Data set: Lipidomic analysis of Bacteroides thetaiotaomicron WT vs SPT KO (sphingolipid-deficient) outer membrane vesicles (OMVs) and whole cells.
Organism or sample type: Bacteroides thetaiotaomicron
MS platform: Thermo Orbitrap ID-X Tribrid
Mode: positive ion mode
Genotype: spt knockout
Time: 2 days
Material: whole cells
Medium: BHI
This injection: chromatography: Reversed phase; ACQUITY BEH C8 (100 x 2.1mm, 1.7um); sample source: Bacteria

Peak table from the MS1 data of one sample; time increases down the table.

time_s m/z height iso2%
231 349.060 2.3e5 -
231 343.209 1.5e5 -
231 270.316 1.0e5 -
231 480.296 7.4e4 -
231 568.406 7.1e4 -
231 780.401 6.4e4 -
231 309.206 5.2e4 -
231 568.348 2.1e5 -
231 338.267 1.2e5 -
231 524.322 1.2e5 -
231 524.379 1.1e5 -
231 357.238 7.0e4 -
231 480.353 4.4e4 -
231 788.479 2.4e5 -
231 832.506 2.3e5 -
231 341.232 2.3e5 -
231 325.212 2.1e5 -
231 270.279 1.9e5 -
231 482.882 1.3e5 -
231 277.216 1.2e5 -
231 352.925 1.2e5 -
231 229.180 1.2e5 -
231 406.896 1.0e5 -
231 364.908 1.0e5 -
231 387.238 9.5e4 -
231 310.272 9.1e4 -
231 474.884 9.0e4 -
231 620.783 7.0e4 -
231 428.910 6.5e4 -
231 380.301 5.7e4 -
231 425.149 5.5e4 -
231 1010.480 5.3e4 -
231 366.940 5.1e4 -
231 612.432 5.1e4 -
231 319.137 4.6e4 -
231 631.775 4.4e4 -
231 426.343 4.3e4 -
231 478.839 4.3e4 -
231 274.238 4.3e4 -
231 614.411 4.3e4 -
232 350.305 2.4e5 -
232 876.532 1.4e5 -
232 469.296 1.4e5 -
232 447.283 1.2e5 -
232 332.280 1.2e5 -
232 491.309 1.1e5 -
232 535.335 9.3e4 -
232 920.558 9.3e4 -
232 708.380 9.1e4 -
232 454.851 7.9e4 -
232 488.899 7.0e4 -
232 579.361 6.4e4 -
232 469.241 6.0e4 -
232 964.584 5.4e4 -
232 646.437 4.5e4 -
232 536.854 4.4e4 -
232 337.235 4.2e4 -
232 513.322 1.1e5 -
232 557.348 9.1e4 -
232 258.279 7.9e4 -
232 526.359 4.8e4 -
232 323.306 4.8e4 -
232 490.337 4.3e4 -
233 470.841 2.1e5 42
233 508.384 2.0e5 -
233 593.286 1.4e5 -
233 361.154 8.1e4 -
233 415.188 7.5e4 -
233 852.422 6.0e4 -
233 528.856 4.3e4 -
233 468.844 1.9e5 -
233 438.876 1.7e5 -
233 445.918 1.6e5 -
233 451.909 1.3e5 -
233 890.740 1.3e5 -
233 272.258 1.3e5 -
233 342.300 1.2e5 -
233 324.913 1.2e5 -
233 878.757 1.1e5 -
233 374.363 1.1e5 -
233 466.847 9.8e4 -
233 460.858 9.5e4 -
233 208.953 7.8e4 -
233 395.363 6.8e4 -
233 622.416 6.3e4 -
233 578.390 6.2e4 -
233 351.309 5.6e4 -
233 534.364 5.2e4 -
233 514.841 5.1e4 -
233 660.489 4.7e4 -
233 892.738 4.2e4 -
233 241.216 8.6e4 -
233 674.793 4.6e4 -
234 534.291 1.6e5 -
234 270.206 1.2e5 -
234 234.162 6.7e4 -
234 307.248 4.6e4 -
234 539.247 1.5e5 -
234 338.267 1.2e5 -
234 303.195 4.4e4 -
235 378.322 2.5e5 -
235 636.305 1.8e5 -
235 257.175 1.4e5 -
235 313.321 1.4e5 -
235 688.484 8.9e4 -
235 238.217 5.8e4 -
235 794.417 5.2e4 -
235 296.222 1.7e5 -
235 267.195 8.9e4 -
235 600.432 7.7e4 -
235 732.511 6.7e4 -
235 279.157 6.6e4 -
235 300.326 6.3e4 -
235 287.201 5.4e4 -
235 428.237 4.6e4 -
235 324.251 6.2e4 -
235 285.206 5.3e4 -
235 225.149 5.0e4 -
236 443.183 1.0e5 -
236 465.165 6.4e4 -
236 265.216 5.6e4 -
236 496.348 4.8e4 -
236 347.183 4.7e4 -
236 399.272 4.7e4 -
236 313.358 4.6e4 -
236 336.251 1.1e5 -
236 423.258 1.1e5 -
236 289.177 8.9e4 -
236 227.248 6.5e4 -
236 308.220 5.8e4 -
236 600.294 5.2e4 -
237 291.195 2.2e5 -
237 492.280 1.1e5 -
237 497.236 7.1e4 -
237 251.248 6.4e4 -
237 279.279 4.4e4 -
237 415.188 4.3e4 -
237 367.246 1.4e5 -
237 395.241 9.2e4 -
237 369.261 5.5e4 -
237 315.309 5.0e4 -
237 238.144 4.2e4 -
237 372.907 4.2e4 -
237 679.323 1.5e5 -
237 344.316 5.9e4 -
238 341.094 1.2e5 -
238 366.285 8.7e4 -
238 297.204 8.1e4 -
238 484.856 6.2e4 -
238 259.165 1.8e5 -
238 305.220 1.4e5 -
238 293.209 1.3e5 -
238 386.864 1.1e5 -
238 326.305 1.1e5 -
238 643.312 1.0e5 -
238 716.479 8.8e4 -
238 378.924 8.8e4 -
238 434.297 8.4e4 -
238 420.912 7.9e4 -
238 269.211 7.1e4 -
238 760.505 5.9e4 -
238 316.953 5.7e4 -
238 392.881 5.5e4 -
238 358.891 5.3e4 -
238 544.853 5.3e4 -
238 225.221 5.2e4 -
238 419.240 4.9e4 -
238 550.870 4.9e4 -
238 289.216 4.4e4 -
238 328.186 4.3e4 -
238 225.132 4.3e4 -
239 284.295 9.1e4 -
239 324.287 7.6e4 -
239 460.868 5.5e4 -
239 504.838 5.0e4 -
239 297.242 4.7e4 -
239 1024.496 4.5e4 -
239 630.479 4.4e4 -
239 390.157 4.3e4 -
239 297.082 1.9e5 -
239 271.190 1.6e5 -
239 297.046 1.5e5 -
239 257.033 1.2e5 -
239 722.342 1.2e5 -
239 299.062 9.5e4 -
239 281.051 8.4e4 -
239 343.173 8.2e4 -
239 241.038 6.8e4 -
239 243.017 6.4e4 -
239 419.316 6.2e4 -
239 271.048 6.1e4 -
239 255.053 5.9e4 -
239 418.255 5.9e4 -
239 438.342 5.7e4 -
239 440.237 5.1e4 -
239 253.214 4.8e4 -
239 339.373 2.2e5 -
239 467.094 5.9e4 -
239 621.029 5.5e4 -
240 306.204 2.2e5 -
240 387.113 1.5e5 -
240 441.084 1.2e5 -
240 455.100 1.2e5 -
240 517.070 1.0e5 -
240 593.247 1.0e5 -
240 588.291 9.7e4 -
240 310.235 9.5e4 -
240 364.147 9.3e4 -
240 404.337 7.0e4 -
240 318.240 6.6e4 -
240 449.083 6.4e4 -
240 523.087 6.2e4 -
240 509.072 6.2e4 -
240 435.067 6.2e4 -
240 559.059 6.1e4 -
240 545.043 6.0e4 -
240 503.055 5.1e4 -
240 531.086 5.0e4 -
240 449.149 4.4e4 -
240 323.120 4.3e4 -
240 395.135 4.3e4 -
240 376.306 1.0e5 -
240 253.180 8.1e4 -
240 223.097 8.1e4 -
240 293.172 6.0e4 -
240 746.526 5.1e4 -
240 525.180 4.9e4 -
241 801.371 2.2e5 -
241 579.293 1.5e5 -
241 317.115 6.0e4 -
241 686.331 5.9e4 -
241 339.251 5.8e4 -
241 564.283 4.7e4 -
241 205.086 1.4e5 -
241 431.421 9.9e4 -
241 271.227 2.2e5 -
241 434.228 8.6e4 -
241 658.474 5.3e4 -
241 518.180 5.1e4 -
241 380.277 4.2e4 -
242 322.259 9.3e4 -
242 765.360 6.4e4 -
242 255.232 5.1e4 -
242 423.332 5.0e4 -
242 456.210 4.6e4 -
242 327.214 1.9e5 -
242 305.232 1.6e5 -
242 277.237 7.8e4 -
242 244.227 7.6e4 -
242 457.291 7.4e4 -
242 393.204 5.9e4 -
242 266.211 5.7e4 -
242 365.124 4.9e4 -
242 464.358 4.8e4 -
243 321.263 1.8e5 -
243 349.259 1.3e5 -
243 338.290 6.9e4 -
243 382.317 6.3e4 -
243 410.311 6.1e4 -
243 508.384 4.4e4 -
243 365.290 4.3e4 -
243 423.236 1.6e5 -
243 251.201 1.5e5 -
243 844.389 1.5e5 -
243 269.248 1.3e5 -
243 470.369 6.2e4 -
243 514.395 5.7e4 -
243 426.343 4.5e4 -
243 259.190 4.4e4 -
243 301.216 9.4e4 -
243 418.280 8.4e4 -
243 332.331 7.6e4 -
243 429.162 7.4e4 -
243 454.219 6.9e4 -
243 309.242 6.8e4 -
243 558.421 6.1e4 -
243 323.198 5.7e4 -
243 602.448 4.5e4 -
244 318.300 2.3e5 -
244 401.167 1.8e5 -
244 405.102 1.5e5 -
244 473.089 1.2e5 -
244 487.105 1.1e5 -
244 607.302 1.0e5 -
244 321.149 9.4e4 -
244 419.118 8.3e4 -
244 437.128 8.0e4 -
244 549.076 7.7e4 -
244 387.152 6.3e4 -
244 411.119 6.2e4 -
244 369.141 6.1e4 -
244 535.060 5.8e4 -
244 577.048 5.5e4 -
244 499.099 5.5e4 -
244 374.327 5.5e4 -
244 591.064 5.3e4 -
244 563.091 5.0e4 -
244 555.093 4.5e4 -
244 428.178 4.4e4 -
244 541.077 4.3e4 -
244 298.347 1.8e5 -
244 310.201 1.0e5 -
244 293.175 8.4e4 -
244 241.264 6.8e4 -
245 732.547 2.4e5 10
245 228.196 1.9e5 -
245 315.157 1.6e5 -
245 399.109 4.8e4 -
245 247.169 4.4e4 -
245 285.242 2.0e5 -
245 320.256 1.5e5 -
245 372.347 1.1e5 -
245 280.264 8.9e4 -
245 293.209 7.1e4 -
245 808.379 5.8e4 -
245 299.222 4.6e4 -
245 413.230 1.2e5 -
245 339.214 4.3e4 -
246 887.408 1.1e5 -
246 424.327 6.3e4 -
246 409.131 5.7e4 -
246 339.251 1.4e5 -
246 313.274 1.1e5 -
246 281.248 5.7e4 -
246 299.258 4.9e4 -
247 317.157 2.4e5 8
247 361.222 2.1e5 -
247 369.225 4.4e4 -
247 268.263 4.2e4 -
247 650.320 1.4e5 -
247 329.317 8.6e4 -
247 327.214 4.6e4 -
247 305.232 4.3e4 -
247 311.219 5.8e4 -
247 382.190 4.5e4 -
247 409.316 4.3e4 -
248 291.253 1.8e5 -
248 410.311 7.2e4 -
248 517.081 7.1e4 -
248 489.109 5.8e4 -
248 335.279 2.3e5 -
248 352.306 1.3e5 -
248 365.124 8.8e4 -
248 383.174 7.5e4 -
248 298.238 6.7e4 -
248 930.425 6.1e4 -
248 481.110 5.2e4 -
248 353.230 4.4e4 -
248 498.364 7.1e4 -
248 454.338 6.2e4 -
248 396.332 6.2e4 -
248 330.300 5.8e4 -
248 531.097 4.2e4 -
249 391.141 1.5e5 -
249 469.277 1.4e5 -
249 329.170 1.3e5 -
249 405.156 9.3e4 -
249 542.390 4.9e4 -
249 467.126 4.5e4 -
249 427.138 4.2e4 -
249 414.285 1.3e5 -
249 355.179 1.1e5 -
250 502.337 2.2e5 -
250 324.251 1.8e5 -
250 367.246 1.1e5 -
250 413.123 1.1e5 -
250 277.214 8.9e4 -
250 316.285 8.0e4 -
250 579.051 7.1e4 -
250 351.152 5.2e4 -
250 453.111 5.1e4 -
250 546.364 2.1e5 -
250 249.185 1.9e5 -
250 590.390 1.8e5 -
250 273.206 1.6e5 -
250 498.400 1.6e5 -
250 297.204 1.3e5 -
250 295.188 1.1e5 -
250 814.520 1.0e5 -
250 819.476 9.9e4 -
250 453.369 9.7e4 -
250 327.253 9.7e4 -
250 475.093 8.6e4 -
250 343.188 7.3e4 -
250 199.073 5.6e4 -
250 437.206 5.5e4 -
250 443.277 4.3e4 -
250 434.928 4.2e4 -
250 693.339 2.0e5 -
250 468.867 1.6e5 -
250 790.589 1.5e5 -
250 634.416 1.2e5 -
250 670.538 1.1e5 -
250 678.442 5.8e4 -
250 428.852 5.6e4 -
250 593.067 5.3e4 -
250 320.220 4.3e4 -
251 369.125 2.2e5 -
251 315.193 1.6e5 -
251 237.149 9.9e4 -
